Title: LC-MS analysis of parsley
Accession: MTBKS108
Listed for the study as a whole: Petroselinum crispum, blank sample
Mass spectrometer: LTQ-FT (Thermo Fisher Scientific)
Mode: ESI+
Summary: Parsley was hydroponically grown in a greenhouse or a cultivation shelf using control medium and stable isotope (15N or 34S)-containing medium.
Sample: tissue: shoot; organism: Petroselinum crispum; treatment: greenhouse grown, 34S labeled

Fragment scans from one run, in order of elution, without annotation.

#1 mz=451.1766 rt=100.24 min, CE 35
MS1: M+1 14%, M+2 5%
+++ [>20%]: 393.332; 432.355; 433.407. ++ [5-20%]: 337.229; 389.413; 391.353; 392.451; 404.447; 435.363; 436.453.

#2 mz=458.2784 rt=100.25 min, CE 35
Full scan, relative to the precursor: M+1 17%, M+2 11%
+++ [>20%]: 233.083; 322.927. ++ [5-20%]: 439.460; 440.232. + [<5%]: 187.082; 207.028; 262.076; 328.083; 412.115; 441.135.

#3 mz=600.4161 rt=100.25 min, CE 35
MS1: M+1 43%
+++ [>20%]: 381.303. ++ [5-20%]: 582.875; 583.722. + [<5%]: 409.447; 417.311; 421.230; 513.153; 527.336; 541.356; 558.525.

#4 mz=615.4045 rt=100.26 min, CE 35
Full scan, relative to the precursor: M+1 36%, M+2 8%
+++ [>20%]: 429.292; 557.442; 597.386. ++ [5-20%]: 261.305; 389.235; 447.346; 555.470; 598.202. + [<5%]: 351.359; 513.372.

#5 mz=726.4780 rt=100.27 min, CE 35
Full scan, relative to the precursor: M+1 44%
+++ [>20%]: 529.498; 561.500; 562.486; 673.435. ++ [5-20%]: 455.310; 497.116; 690.968; 707.467; 708.512; 709.312.

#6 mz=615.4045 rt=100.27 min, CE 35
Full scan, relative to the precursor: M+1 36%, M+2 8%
+++ [>20%]: 558.554; 598.385. ++ [5-20%]: 429.499; 536.173; 540.467; 556.963; 557.884; 560.233; 569.746; 599.613.

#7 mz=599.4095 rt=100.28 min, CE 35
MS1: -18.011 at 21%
+++ [>20%]: 541.506; 555.423; 581.420. ++ [5-20%]: 209.262; 411.251; 431.512; 511.364; 515.592; 525.372; 539.195.

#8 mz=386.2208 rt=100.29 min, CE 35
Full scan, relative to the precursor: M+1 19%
+++ [>20%]: 326.283; 340.387; 342.405; 368.439; 370.957. ++ [5-20%]: 268.038; 302.256; 311.960; 350.047; 369.276.

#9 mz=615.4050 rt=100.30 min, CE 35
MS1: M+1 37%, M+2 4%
+++ [>20%]: 429.389; 557.496; 597.428. ++ [5-20%]: 261.189; 307.308; 323.334; 389.218; 457.425; 539.510; 555.342.

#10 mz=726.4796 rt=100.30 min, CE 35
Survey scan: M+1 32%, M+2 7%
+++ [>20%]: 529.408; 561.497; 562.548; 673.341. ++ [5-20%]: 455.426; 511.320; 691.351; 708.462. + [<5%]: 707.631; 709.504.

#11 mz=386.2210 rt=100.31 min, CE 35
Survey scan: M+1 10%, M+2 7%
+++ [>20%]: 131.123; 298.266; 318.151; 326.352; 368.341; 370.961. ++ [5-20%]: 167.002; 303.115; 314.271; 331.283.

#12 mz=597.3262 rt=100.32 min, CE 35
+++ [>20%]: 263.261; 309.058; 319.285; 377.243; 417.237; 495.318; 541.322; 567.538; 581.568. ++ [5-20%]: 511.357.

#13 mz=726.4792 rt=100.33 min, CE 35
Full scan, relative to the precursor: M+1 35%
+++ [>20%]: 529.478; 561.542; 673.482. ++ [5-20%]: 562.641; 672.880; 690.993. + [<5%]: 335.265; 511.413; 547.440; 655.399.

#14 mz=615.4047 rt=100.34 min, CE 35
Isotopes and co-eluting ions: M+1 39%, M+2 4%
+++ [>20%]: 557.516; 597.388. ++ [5-20%]: 365.409; 389.323; 429.091; 441.398; 453.494; 523.425; 539.246; 598.443.

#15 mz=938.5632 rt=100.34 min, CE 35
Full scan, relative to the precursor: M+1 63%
+++ [>20%]: 289.862; 418.370; 429.436; 431.307; 435.026; 501.075; 685.091; 781.522; 820.007; 880.615.

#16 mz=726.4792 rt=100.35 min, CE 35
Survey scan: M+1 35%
+++ [>20%]: 530.255; 561.435; 562.351; 563.408; 639.409; 681.224; 691.683; 709.019; 709.808. ++ [5-20%]: 577.449.

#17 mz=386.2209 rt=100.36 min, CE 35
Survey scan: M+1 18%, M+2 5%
+++ [>20%]: 304.123; 340.406; 358.229; 368.233; 371.072. ++ [5-20%]: 199.811; 210.083; 258.981; 318.373; 343.346.

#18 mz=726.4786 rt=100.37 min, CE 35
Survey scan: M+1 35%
+++ [>20%]: 447.196; 530.551; 561.719; 563.493; 565.117; 595.333; 669.432; 699.497; 708.884; 709.557.

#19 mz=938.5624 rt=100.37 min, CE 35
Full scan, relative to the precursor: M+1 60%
+++ [>20%]: 416.953; 418.002; 433.682; 534.688; 569.173; 669.240; 686.594; 850.854; 903.511; 910.219.

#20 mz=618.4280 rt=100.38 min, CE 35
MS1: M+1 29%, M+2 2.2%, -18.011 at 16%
+++ [>20%]: 352.359; 365.288; 378.342; 389.366; 526.459; 560.352; 599.952; 600.553. ++ [5-20%]: 567.356; 603.606.

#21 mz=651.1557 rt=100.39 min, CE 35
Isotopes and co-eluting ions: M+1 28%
+++ [>20%]: 271.023; 519.081. ++ [5-20%]: 564.936. + [<5%]: 403.163; 433.049; 475.036; 632.710.

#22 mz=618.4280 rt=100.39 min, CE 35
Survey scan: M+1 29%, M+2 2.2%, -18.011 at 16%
+++ [>20%]: 531.449; 601.530. ++ [5-20%]: 203.002; 377.750; 399.203; 415.267; 557.488; 560.130; 561.564; 591.251.

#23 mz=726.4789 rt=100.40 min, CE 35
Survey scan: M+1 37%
+++ [>20%]: 465.116; 530.516; 562.408; 563.774; 666.737; 683.369; 690.603; 709.417. ++ [5-20%]: 463.218; 681.853.

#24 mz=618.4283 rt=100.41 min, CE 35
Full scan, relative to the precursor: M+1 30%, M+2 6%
+++ [>20%]: 526.341; 556.685; 600.495; 603.612. ++ [5-20%]: 221.105; 391.035; 530.707; 560.311; 572.209; 582.170.

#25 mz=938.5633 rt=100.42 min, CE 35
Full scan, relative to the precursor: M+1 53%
+++ [>20%]: 409.934; 417.017; 417.993; 449.060; 820.010; 876.359; 919.392. ++ [5-20%]: 539.747; 560.681; 879.547.

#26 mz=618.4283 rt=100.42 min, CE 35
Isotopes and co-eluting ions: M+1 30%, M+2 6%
+++ [>20%]: 519.530; 559.504; 561.429; 585.814; 601.370. ++ [5-20%]: 294.871; 309.359; 379.419; 437.343; 542.954.

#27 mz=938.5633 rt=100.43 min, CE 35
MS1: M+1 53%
+++ [>20%]: 417.177; 418.242; 593.132; 659.270; 717.622; 740.320; 777.523; 833.924; 904.329; 921.391.

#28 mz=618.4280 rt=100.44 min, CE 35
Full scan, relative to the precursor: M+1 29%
+++ [>20%]: 352.229; 389.298; 560.381; 600.522; 603.597. ++ [5-20%]: 363.225; 391.127; 446.430; 559.604; 582.658.

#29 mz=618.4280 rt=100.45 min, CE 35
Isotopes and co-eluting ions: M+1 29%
+++ [>20%]: 391.369; 561.548; 600.831; 601.648. ++ [5-20%]: 353.288; 531.463; 533.185; 557.467; 583.414; 604.595.

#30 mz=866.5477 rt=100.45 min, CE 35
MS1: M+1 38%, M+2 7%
+++ [>20%]: 507.459; 831.263. ++ [5-20%]: 485.525; 515.460; 635.274; 651.560; 702.209; 820.667; 829.779; 848.943.

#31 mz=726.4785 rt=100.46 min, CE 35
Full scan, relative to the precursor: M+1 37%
+++ [>20%]: 365.068; 513.314; 531.521; 614.376; 641.242; 654.245; 669.852; 675.300; 710.240. ++ [5-20%]: 563.784.

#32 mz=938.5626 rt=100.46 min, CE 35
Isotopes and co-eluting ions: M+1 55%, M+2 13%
+++ [>20%]: 431.774; 625.526; 687.547; 740.801; 805.814; 886.319; 892.713; 904.463; 921.396; 924.643.

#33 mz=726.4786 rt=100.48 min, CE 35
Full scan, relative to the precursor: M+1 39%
+++ [>20%]: 531.426; 675.426. ++ [5-20%]: 408.234; 513.523; 530.390; 563.781; 640.866; 674.728; 684.089; 710.577.

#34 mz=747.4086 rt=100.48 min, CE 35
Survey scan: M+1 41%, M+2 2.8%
+++ [>20%]: 469.171; 535.211; 547.376; 728.692; 729.431. ++ [5-20%]: 397.271; 647.398; 687.295; 700.806; 711.027.

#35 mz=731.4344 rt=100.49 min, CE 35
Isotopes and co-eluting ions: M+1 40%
+++ [>20%]: 453.372; 519.364.

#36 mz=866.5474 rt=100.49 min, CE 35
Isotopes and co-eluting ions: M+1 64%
+++ [>20%]: 507.420. ++ [5-20%]: 515.238; 575.457; 635.607; 669.418; 813.270; 848.678. + [<5%]: 357.922; 650.991; 651.678.

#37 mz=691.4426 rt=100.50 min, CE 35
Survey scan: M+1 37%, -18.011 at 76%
+++ [>20%]: 369.305; 529.474; 655.388; 673.384. ++ [5-20%]: 285.231; 443.341; 479.278; 547.482; 599.502; 672.414.

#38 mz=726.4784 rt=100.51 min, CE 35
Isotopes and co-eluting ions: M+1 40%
+++ [>20%]: 529.541; 530.491; 531.499; 675.317; 693.357. ++ [5-20%]: 488.135; 513.074; 563.704; 709.863; 710.732.

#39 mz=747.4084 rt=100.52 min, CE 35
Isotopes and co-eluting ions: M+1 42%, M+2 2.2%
+++ [>20%]: 469.261; 535.319; 729.417. ++ [5-20%]: 467.433; 547.243; 587.366; 645.629; 658.546; 714.196; 728.698.

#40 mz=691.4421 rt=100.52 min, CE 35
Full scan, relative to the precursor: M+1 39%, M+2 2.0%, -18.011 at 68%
+++ [>20%]: 529.357; 547.568; 655.466; 672.736; 673.435. ++ [5-20%]: 337.404; 369.360; 505.264; 631.480; 637.435.

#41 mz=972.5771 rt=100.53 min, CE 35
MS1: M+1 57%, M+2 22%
+++ [>20%]: 352.971; 677.730; 717.490; 784.251; 808.725; 864.844; 883.840; 913.242.

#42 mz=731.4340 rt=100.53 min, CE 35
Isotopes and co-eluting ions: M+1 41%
+++ [>20%]: 453.275; 519.355.

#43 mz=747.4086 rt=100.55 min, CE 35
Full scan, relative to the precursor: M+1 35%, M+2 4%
+++ [>20%]: 469.342; 535.240; 729.317. ++ [5-20%]: 541.425; 547.312; 658.597; 687.860; 689.665; 701.011; 728.210.

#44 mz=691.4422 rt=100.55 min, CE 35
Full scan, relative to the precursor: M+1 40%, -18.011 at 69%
+++ [>20%]: 529.430; 655.507; 673.333. ++ [5-20%]: 267.238; 337.177; 351.264; 473.430; 547.480; 617.416; 637.525.

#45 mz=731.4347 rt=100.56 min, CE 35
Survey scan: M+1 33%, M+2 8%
+++ [>20%]: 453.366; 519.381.

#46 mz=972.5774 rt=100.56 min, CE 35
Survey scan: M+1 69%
+++ [>20%]: 361.410; 539.284; 681.484; 730.577; 809.276; 810.062; 904.739; 915.153; 953.605; 954.715.

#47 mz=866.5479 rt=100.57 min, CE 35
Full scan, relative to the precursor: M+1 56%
+++ [>20%]: 507.496; 635.560; 669.310; 830.915; 848.573. ++ [5-20%]: 413.356; 587.872; 633.358; 651.603; 831.727.

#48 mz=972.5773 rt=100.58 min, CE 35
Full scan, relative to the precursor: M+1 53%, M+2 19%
+++ [>20%]: 295.083; 385.370; 498.768; 599.389; 681.480; 786.884; 809.818; 884.143; 912.816; 955.048.

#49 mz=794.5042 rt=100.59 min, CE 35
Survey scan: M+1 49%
+++ [>20%]: 597.424. ++ [5-20%]: 514.151; 579.217; 621.149; 634.698; 759.155; 759.780; 775.526; 776.365; 777.354.

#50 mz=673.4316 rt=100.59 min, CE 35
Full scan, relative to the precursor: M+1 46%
+++ [>20%]: 351.198; 369.323; 443.369; 461.410; 599.369; 637.480; 655.427. ++ [5-20%]: 387.200; 395.249; 615.429.

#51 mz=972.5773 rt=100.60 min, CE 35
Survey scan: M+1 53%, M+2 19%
+++ [>20%]: 305.060; 323.107; 440.072; 615.072; 681.277; 694.177; 699.515; 779.516; 855.943; 913.588.

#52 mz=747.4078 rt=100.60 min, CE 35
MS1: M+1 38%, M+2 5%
+++ [>20%]: 469.198; 535.167; 536.088; 702.277; 730.357. ++ [5-20%]: 659.534; 687.673; 689.640; 712.622; 729.403.

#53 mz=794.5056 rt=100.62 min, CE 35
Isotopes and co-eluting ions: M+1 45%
+++ [>20%]: 291.247; 597.455; 759.245; 776.348. ++ [5-20%]: 550.826; 579.520; 614.420; 632.665; 643.726; 674.569.

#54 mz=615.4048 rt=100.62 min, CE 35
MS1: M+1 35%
+++ [>20%]: 558.505; 597.894; 598.510. ++ [5-20%]: 338.313; 446.685; 486.510; 527.592; 556.534; 557.828; 574.280.

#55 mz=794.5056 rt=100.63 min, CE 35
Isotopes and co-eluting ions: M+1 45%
+++ [>20%]: 598.387; 665.423; 677.316; 683.552; 691.464; 695.280; 721.502; 735.383; 737.750; 751.993.

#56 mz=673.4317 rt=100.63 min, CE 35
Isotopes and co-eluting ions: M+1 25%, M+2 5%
+++ [>20%]: 269.188; 351.306; 369.388; 387.383; 395.157; 443.286; 461.338; 637.479; 654.855; 655.532.

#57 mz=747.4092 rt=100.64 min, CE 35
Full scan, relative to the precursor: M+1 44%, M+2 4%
+++ [>20%]: 469.243; 535.221; 536.246; 583.342; 730.565. ++ [5-20%]: 470.264; 559.502; 584.556; 660.796; 687.554.

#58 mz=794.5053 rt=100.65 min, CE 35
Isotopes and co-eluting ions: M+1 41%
+++ [>20%]: 597.323; 758.585. ++ [5-20%]: 287.283; 566.515; 579.272; 653.512; 734.701; 759.316; 775.456; 776.846.

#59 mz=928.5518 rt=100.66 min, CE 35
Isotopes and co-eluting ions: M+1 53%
+++ [>20%]: 323.216; 466.379; 499.243; 605.252; 649.304; 730.007; 740.758; 767.264; 800.617; 911.669.

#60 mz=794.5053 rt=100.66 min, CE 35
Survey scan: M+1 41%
+++ [>20%]: 467.243; 521.113; 533.358; 547.221; 551.440; 607.212; 735.421; 749.507; 777.388; 778.294.

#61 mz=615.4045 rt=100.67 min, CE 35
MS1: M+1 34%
+++ [>20%]: 365.197; 558.414; 598.568. ++ [5-20%]: 209.126; 288.219; 311.250; 390.711; 448.498; 517.433; 572.323.

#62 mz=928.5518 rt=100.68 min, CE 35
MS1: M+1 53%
+++ [>20%]: 263.239; 265.857; 309.176; 322.889; 367.015; 675.737; 701.336; 841.486; 859.287; 870.908.

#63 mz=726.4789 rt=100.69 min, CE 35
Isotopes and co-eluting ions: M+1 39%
+++ [>20%]: 529.417; 673.377. ++ [5-20%]: 511.413; 691.373. + [<5%]: 335.321; 437.416; 547.361; 655.392.

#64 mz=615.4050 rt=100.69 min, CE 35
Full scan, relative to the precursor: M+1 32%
+++ [>20%]: 557.462; 597.423. ++ [5-20%]: 387.446; 389.471; 429.479; 445.396; 523.552; 539.446; 571.521; 573.414.

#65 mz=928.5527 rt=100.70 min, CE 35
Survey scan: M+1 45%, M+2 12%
+++ [>20%]: 262.939; 279.009; 851.309; 871.136. ++ [5-20%]: 295.090; 410.928; 836.913.

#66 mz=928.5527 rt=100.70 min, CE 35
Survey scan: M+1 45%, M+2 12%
+++ [>20%]: 263.061; 264.191; 265.234; 296.223; 323.358; 367.075; 649.874; 841.428; 869.693; 871.579.

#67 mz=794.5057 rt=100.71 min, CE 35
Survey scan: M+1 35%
+++ [>20%]: 499.603; 517.170; 520.630; 579.221; 580.980; 721.332; 735.444; 760.283; 777.099; 777.858.

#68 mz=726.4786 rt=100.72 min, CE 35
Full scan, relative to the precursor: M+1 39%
+++ [>20%]: 529.366; 673.410. ++ [5-20%]: 511.395; 547.376; 691.271. + [<5%]: 437.282; 655.432.

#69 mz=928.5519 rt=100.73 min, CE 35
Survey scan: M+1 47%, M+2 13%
+++ [>20%]: 263.134; 278.983; 309.180; 322.860; 367.052; 480.894; 685.839; 760.943; 868.337; 909.744.

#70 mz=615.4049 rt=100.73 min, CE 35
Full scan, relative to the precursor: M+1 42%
+++ [>20%]: 429.327; 557.358; 596.941; 597.598. ++ [5-20%]: 275.178; 303.225; 447.331; 497.390; 541.581; 579.388.

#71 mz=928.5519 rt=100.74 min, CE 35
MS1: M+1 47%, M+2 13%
+++ [>20%]: 263.119; 264.191; 265.125; 324.110; 324.936; 367.047; 410.824; 412.259; 871.433; 893.458.

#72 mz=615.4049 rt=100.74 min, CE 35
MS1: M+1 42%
+++ [>20%]: 430.396; 558.344; 598.393. ++ [5-20%]: 275.174; 355.748; 427.370; 448.083; 456.122; 558.974; 599.278.

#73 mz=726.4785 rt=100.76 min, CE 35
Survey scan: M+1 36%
+++ [>20%]: 529.491; 673.435. ++ [5-20%]: 511.524; 691.255. + [<5%]: 437.410; 547.463.

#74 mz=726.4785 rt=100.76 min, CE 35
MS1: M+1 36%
+++ [>20%]: 341.083; 405.693; 452.479; 453.515; 527.681; 530.517; 567.504; 608.499; 639.518; 709.412.

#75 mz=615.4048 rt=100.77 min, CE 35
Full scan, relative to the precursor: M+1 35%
+++ [>20%]: 429.318; 557.351; 597.476. ++ [5-20%]: 220.992; 311.328; 411.490; 463.110; 539.414; 555.327; 579.355.

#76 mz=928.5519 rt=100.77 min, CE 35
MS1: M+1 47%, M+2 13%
+++ [>20%]: 267.018; 309.198; 322.851; 350.852; 368.053; 383.029; 544.051; 702.777; 780.976; 912.874.

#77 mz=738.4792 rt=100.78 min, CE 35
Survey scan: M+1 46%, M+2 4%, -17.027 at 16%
+++ [>20%]: 264.299; 392.403; 459.409; 475.072; 647.912; 650.213; 689.232; 705.810; 719.745; 720.556.

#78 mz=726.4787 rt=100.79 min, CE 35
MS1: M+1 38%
+++ [>20%]: 479.297; 511.517; 527.535; 530.521; 545.142; 560.799; 641.786; 665.317; 683.346; 709.273.

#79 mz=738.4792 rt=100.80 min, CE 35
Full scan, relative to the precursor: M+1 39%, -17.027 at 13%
+++ [>20%]: 272.175; 379.174; 519.931; 520.858; 592.602; 678.151; 685.224; 719.547; 720.596; 721.307.

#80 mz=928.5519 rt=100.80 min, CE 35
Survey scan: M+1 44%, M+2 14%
+++ [>20%]: 323.243; 351.230; 367.372; 463.111; 502.679; 562.298; 647.399; 698.613; 894.295; 913.164.

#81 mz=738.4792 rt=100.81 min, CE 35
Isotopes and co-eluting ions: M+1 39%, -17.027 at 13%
+++ [>20%]: 327.146; 451.054; 471.150; 491.365; 507.312; 609.324; 665.431; 695.346; 720.925; 721.555.

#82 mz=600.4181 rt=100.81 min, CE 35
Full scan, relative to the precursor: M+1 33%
+++ [>20%]: 255.279; 337.292; 365.190; 376.183; 400.485; 556.337; 558.194; 572.310; 582.070; 582.929.

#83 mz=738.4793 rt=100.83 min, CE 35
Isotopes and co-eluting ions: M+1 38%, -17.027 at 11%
+++ [>20%]: 272.174; 337.172; 353.058; 475.528; 514.368; 519.917; 521.266; 608.474; 694.175; 720.590.

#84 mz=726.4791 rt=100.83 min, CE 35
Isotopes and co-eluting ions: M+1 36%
+++ [>20%]: 311.208; 435.479; 505.194; 527.561; 545.147; 563.657; 667.288; 681.143; 682.386; 709.271.

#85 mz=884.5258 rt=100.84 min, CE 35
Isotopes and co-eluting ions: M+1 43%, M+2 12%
+++ [>20%]: 263.019; 264.958; 278.822; 323.120; 367.185; 588.245; 627.440; 659.399; 660.399; 750.261.

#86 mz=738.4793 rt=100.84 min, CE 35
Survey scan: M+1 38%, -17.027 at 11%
+++ [>20%]: 524.986; 555.299; 577.542; 641.221; 648.950; 665.436; 679.449; 693.493; 707.234; 721.550.

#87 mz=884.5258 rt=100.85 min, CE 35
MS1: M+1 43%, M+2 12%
+++ [>20%]: 263.049; 265.017; 279.124; 307.219; 308.199; 309.211; 322.869; 367.071; 659.468; 660.326.

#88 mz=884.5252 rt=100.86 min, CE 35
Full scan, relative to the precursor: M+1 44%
+++ [>20%]: 262.960; 265.033; 279.057; 309.176; 322.983; 367.070; 588.348; 659.471; 660.636; 750.249.

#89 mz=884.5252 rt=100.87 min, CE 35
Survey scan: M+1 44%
+++ [>20%]: 250.973; 263.147; 264.070; 278.745; 309.258; 322.987; 350.960; 367.170; 660.520; 750.991.

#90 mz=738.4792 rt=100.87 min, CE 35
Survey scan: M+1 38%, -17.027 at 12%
+++ [>20%]: 375.327; 389.033; 403.110; 623.351; 679.433; 695.365; 704.691; 721.206. ++ [5-20%]: 479.403; 671.098.

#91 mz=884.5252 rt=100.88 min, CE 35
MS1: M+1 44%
+++ [>20%]: 265.024; 590.077; 752.231. ++ [5-20%]: 264.060; 292.935; 307.006; 309.895; 311.096; 606.390; 629.385.

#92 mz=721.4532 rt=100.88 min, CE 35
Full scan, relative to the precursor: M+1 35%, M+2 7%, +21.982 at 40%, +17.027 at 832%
+++ [>20%]: 380.058; 461.458; 509.517; 531.215; 559.198; 647.451; 661.372; 689.297; 702.647; 703.360.

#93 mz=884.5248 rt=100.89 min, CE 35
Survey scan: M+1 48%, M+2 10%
+++ [>20%]: 250.891; 263.093; 264.983; 279.012; 295.198; 306.958; 322.922; 659.498; 660.431. ++ [5-20%]: 367.082.

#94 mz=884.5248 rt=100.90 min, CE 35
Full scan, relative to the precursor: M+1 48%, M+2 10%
+++ [>20%]: 251.089; 263.023; 263.872; 264.814; 278.890; 309.104; 310.182; 323.068; 455.223; 607.731.

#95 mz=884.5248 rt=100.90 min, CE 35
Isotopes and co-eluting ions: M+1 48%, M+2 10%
+++ [>20%]: 263.055; 264.948; 266.847; 278.970; 323.024; 339.815; 366.806; 590.283; 724.485; 752.096.

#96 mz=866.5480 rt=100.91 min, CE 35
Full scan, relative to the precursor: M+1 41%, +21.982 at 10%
+++ [>20%]: 507.463; 521.130; 651.468; 849.142. ++ [5-20%]: 548.335; 633.291; 766.624; 802.896; 830.907; 848.399.

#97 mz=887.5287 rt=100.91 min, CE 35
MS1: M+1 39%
+++ [>20%]: 631.368; 675.380; 752.595; 753.325. ++ [5-20%]: 263.246; 282.083; 396.034; 591.328; 679.187; 869.565.

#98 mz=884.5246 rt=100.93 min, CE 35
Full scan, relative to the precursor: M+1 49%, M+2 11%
+++ [>20%]: 251.025; 263.159; 266.931; 279.157; 309.177; 322.972; 590.400; 751.610; 752.344; 868.678.

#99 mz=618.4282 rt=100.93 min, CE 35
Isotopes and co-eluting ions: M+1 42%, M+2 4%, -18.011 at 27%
+++ [>20%]: 336.942; 516.242; 576.504; 600.461. ++ [5-20%]: 236.221; 378.330; 449.190; 478.223; 558.402; 601.334.

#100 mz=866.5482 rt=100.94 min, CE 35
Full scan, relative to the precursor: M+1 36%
+++ [>20%]: 507.424; 830.814; 849.111. ++ [5-20%]: 485.441; 521.226; 612.338; 651.400; 669.346; 806.443; 813.440.

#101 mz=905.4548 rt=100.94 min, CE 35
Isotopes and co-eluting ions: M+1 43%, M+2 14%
+++ [>20%]: 487.485; 583.292; 625.203; 653.773; 680.608; 737.544; 741.597; 787.407; 851.246; 887.904.

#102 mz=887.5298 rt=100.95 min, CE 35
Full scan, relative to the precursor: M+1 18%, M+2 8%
+++ [>20%]: 631.291; 675.529; 725.443; 869.638. ++ [5-20%]: 263.092; 264.951; 311.152; 323.231; 367.302; 591.329.

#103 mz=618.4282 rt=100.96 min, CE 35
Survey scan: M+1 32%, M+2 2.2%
+++ [>20%]: 600.415. ++ [5-20%]: 309.235; 372.769; 377.299; 389.426; 441.136; 544.417; 556.601; 559.215; 560.630.

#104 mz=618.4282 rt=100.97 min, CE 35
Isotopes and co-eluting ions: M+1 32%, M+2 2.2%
+++ [>20%]: 339.178; 405.476; 411.435; 421.393; 519.403; 545.395; 561.515; 573.546; 583.710; 601.527.

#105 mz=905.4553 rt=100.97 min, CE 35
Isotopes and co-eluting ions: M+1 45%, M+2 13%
+++ [>20%]: 463.256; 563.345; 654.777; 676.655; 742.952; 751.461; 785.504; 829.940; 869.962; 885.331.

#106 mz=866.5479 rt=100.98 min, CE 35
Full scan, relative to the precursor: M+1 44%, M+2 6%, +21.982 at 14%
+++ [>20%]: 507.527; 848.485. ++ [5-20%]: 450.263; 533.520; 630.582; 633.022; 651.414; 792.484; 813.510; 849.166.

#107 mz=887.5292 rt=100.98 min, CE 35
+++ [>20%]: 253.051; 265.087; 307.261; 323.878; 338.913; 449.397; 631.357; 675.436; 827.713; 841.771.

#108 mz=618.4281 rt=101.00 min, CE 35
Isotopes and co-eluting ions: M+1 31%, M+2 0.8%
+++ [>20%]: 352.188; 526.412; 560.462; 600.387. ++ [5-20%]: 221.213; 222.256; 365.364; 389.262; 391.319; 603.623.

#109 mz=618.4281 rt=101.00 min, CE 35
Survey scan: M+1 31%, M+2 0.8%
+++ [>20%]: 531.135; 545.492; 559.523; 561.204; 601.534. ++ [5-20%]: 254.991; 433.394; 444.340; 573.332; 600.866.

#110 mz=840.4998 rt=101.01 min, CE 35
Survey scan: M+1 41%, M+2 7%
+++ [>20%]: 251.119; 263.065; 264.960; 279.088; 295.111; 307.005; 309.108; 322.856; 367.177. ++ [5-20%]: 782.126.

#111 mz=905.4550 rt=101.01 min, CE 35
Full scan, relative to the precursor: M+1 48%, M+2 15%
+++ [>20%]: 325.081; 433.193; 451.672; 554.511; 561.564; 685.806; 753.607; 787.524; 817.674; 845.596.

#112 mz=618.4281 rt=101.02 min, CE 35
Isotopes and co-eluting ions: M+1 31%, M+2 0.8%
+++ [>20%]: 379.385; 481.326; 574.603; 584.890; 601.711; 602.467. ++ [5-20%]: 310.154; 491.577; 531.439; 561.582.

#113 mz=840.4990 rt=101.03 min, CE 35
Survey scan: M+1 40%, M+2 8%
+++ [>20%]: 251.109; 263.121; 264.874; 279.088; 307.208; 308.967; 323.025; 367.114; 411.154. ++ [5-20%]: 351.092.

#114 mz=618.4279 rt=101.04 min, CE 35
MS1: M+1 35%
+++ [>20%]: 517.274; 561.339; 601.373; 604.352. ++ [5-20%]: 310.832; 379.283; 392.875; 557.417; 559.541; 589.294.

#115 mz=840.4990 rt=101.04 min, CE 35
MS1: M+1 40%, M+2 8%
+++ [>20%]: 251.122; 262.990; 264.009; 265.049; 278.869; 309.146; 323.032; 350.770; 366.986; 733.068.

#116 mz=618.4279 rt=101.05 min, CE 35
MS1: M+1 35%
+++ [>20%]: 439.524; 472.120; 501.223; 542.445; 558.305; 561.511; 562.714; 564.565; 576.695; 602.573.

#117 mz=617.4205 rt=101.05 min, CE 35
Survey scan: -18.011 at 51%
+++ [>20%]: 221.154; 525.331; 559.386; 599.440. ++ [5-20%]: 222.992; 225.008; 335.379; 375.209; 413.282; 581.415.

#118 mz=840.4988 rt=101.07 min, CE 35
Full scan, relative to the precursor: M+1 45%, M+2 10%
+++ [>20%]: 251.086; 262.981; 265.043; 278.928; 306.984; 309.139; 323.079; 349.064; 367.152. ++ [5-20%]: 350.773.
